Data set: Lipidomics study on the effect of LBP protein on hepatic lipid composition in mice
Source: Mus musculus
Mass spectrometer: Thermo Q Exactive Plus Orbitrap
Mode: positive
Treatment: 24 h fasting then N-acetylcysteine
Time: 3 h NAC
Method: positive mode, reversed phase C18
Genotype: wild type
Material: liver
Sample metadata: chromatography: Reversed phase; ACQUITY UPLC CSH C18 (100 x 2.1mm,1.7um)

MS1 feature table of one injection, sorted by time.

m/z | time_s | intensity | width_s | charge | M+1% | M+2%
693.5922 | 897 | 1.5e6 | 6 | - | - | -
836.7325 | 897 | 1.4e6 | 6 | 1 | 57 | -
827.6905 | 897 | 1.1e6 | 8 | - | - | -
844.7154 | 897 | 1.1e6 | 8 | - | - | -
938.7781 | 897 | 1.0e6 | 10 | 1 | 71 | -
845.7202 | 897 | 9.6e5 | 8 | 1 | 42 | -
809.6788 | 897 | 8.0e5 | 7 | 1 | 71 | -
864.7605 | 897 | 7.8e5 | 7 | - | - | -
694.6146 | 897 | 6.4e5 | 6 | - | - | -
1414.9726 | 899 | 2.3e6 | 8 | 1 | 89 | 44
788.6741 | 899 | 1.9e6 | 11 | 1 | 48 | -
1495.9521 | 899 | 1.6e6 | 6 | 1 | 94 | -
940.7368 | 899 | 1.5e6 | 7 | 1 | 62 | -
862.7473 | 899 | 9.0e5 | 7 | 1 | 69 | -
1522.9741 | 899 | 6.4e5 | 10 | 1 | 76 | -
916.7374 | 900 | 5.4e6 | 11 | 1 | 65 | 37
1423.9618 | 900 | 5.4e6 | 8 | 1 | 85 | 44
573.4865 | 900 | 4.7e6 | 9 | 1 | 45 | -
1445.9411 | 900 | 1.9e6 | 7 | 1 | 96 | -
838.6904 | 900 | 1.6e6 | 9 | 1 | 62 | -
706.6702 | 900 | 1.3e6 | 7 | - | - | -
864.7061 | 901 | 6.4e6 | 5 | 1 | 64 | -
814.6919 | 901 | 2.4e6 | 27 | - | - | -
840.7070 | 903 | 5.5e6 | 9 | 1 | 58 | -
666.6756 | 903 | 3.1e6 | 5 | 1 | 58 | -
882.7309 | 903 | 1.7e6 | 5 | 1 | 61 | 26
520.5078 | 903 | 8.6e5 | 9 | - | - | -
636.6649 | 904 | 3.0e6 | 5 | 1 | 40 | -
617.5132 | 904 | 2.6e6 | 14 | 1 | 46 | -
301.2256 | 904 | 1.9e6 | 10 | - | - | -
738.6602 | 904 | 1.2e6 | 7 | 1 | 71 | -
833.4706 | 904 | 9.1e5 | 13 | 1 | 38 | -
366.7452 | 905 | 3.6e6 | 14 | 2 | 44 | -
366.9959 | 905 | 3.2e6 | 14 | - | - | -
1466.7835 | 905 | 2.0e6 | 13 | - | - | -
337.2728 | 905 | 1.9e6 | 16 | 1 | 26 | -
1468.2248 | 905 | 1.6e6 | 11 | 1 | 52 | -
1551.0969 | 905 | 1.5e6 | 14 | 1 | 94 | -
367.0108 | 905 | 1.5e6 | 14 | - | - | -
1487.9289 | 905 | 1.1e6 | 21 | 1 | 71 | 52
